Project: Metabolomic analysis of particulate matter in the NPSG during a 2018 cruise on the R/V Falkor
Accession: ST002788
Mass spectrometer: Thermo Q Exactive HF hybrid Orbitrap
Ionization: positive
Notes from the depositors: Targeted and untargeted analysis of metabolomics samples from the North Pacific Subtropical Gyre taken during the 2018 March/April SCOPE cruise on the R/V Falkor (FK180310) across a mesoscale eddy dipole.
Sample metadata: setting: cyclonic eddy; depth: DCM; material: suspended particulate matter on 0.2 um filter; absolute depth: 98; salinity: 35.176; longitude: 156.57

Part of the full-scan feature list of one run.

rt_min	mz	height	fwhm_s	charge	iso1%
10.12	320.170	9.4e4	164	-	-
10.12	332.207	8.4e4	191	-	-
10.12	128.071	6.2e4	311	-	-
10.12	96.045	4.8e4	40	-	-
10.12	272.150	4.6e4	179	-	-
10.12	110.105	4.0e4	5	-	-
10.13	436.254	7.1e4	98	-	-
10.13	315.180	5.6e4	199	-	-
10.13	338.181	4.4e4	56	-	-
10.13	404.264	4.1e4	23	-	-
10.13	237.112	3.4e4	7	-	-
10.15	216.123	2.3e5	24	-	-
10.15	143.067	4.5e4	39	-	-
10.16	187.097	1.2e5	197	-	-
10.16	110.069	3.7e4	5	-	-
10.21	177.127	7.2e4	377	-	-
10.21	418.243	5.1e4	189	-	-
10.23	382.244	7.5e4	163	-	-
10.23	340.036	6.6e4	13	-	-
10.23	227.212	5.4e4	191	-	-
10.23	196.133	4.9e4	225	-	-
10.23	434.238	4.5e4	26	-	-
10.23	286.165	3.9e4	41	-	-
10.24	189.076	8.9e4	60	-	-
10.24	408.223	7.6e4	191	-	-
10.24	378.249	5.0e4	186	-	-
10.24	201.123	4.4e4	16	-	-
10.24	107.050	3.7e4	6	-	-
10.24	279.158	3.6e4	6	-	-
10.26	173.081	7.6e4	194	-	-
10.26	151.123	7.1e4	393	-	-
10.26	251.164	4.7e4	96	-	-
10.28	69.034	4.6e4	6	-	-
10.28	72.045	3.9e4	17	-	-
10.29	87.045	2.1e5	13	-	-
10.29	354.051	6.3e4	31	-	-
10.29	225.207	5.5e4	198	-	-
10.29	136.076	4.4e4	48	-	-
10.29	248.095	4.0e4	8	-	-
10.31	149.023	2.3e5	599	-	-
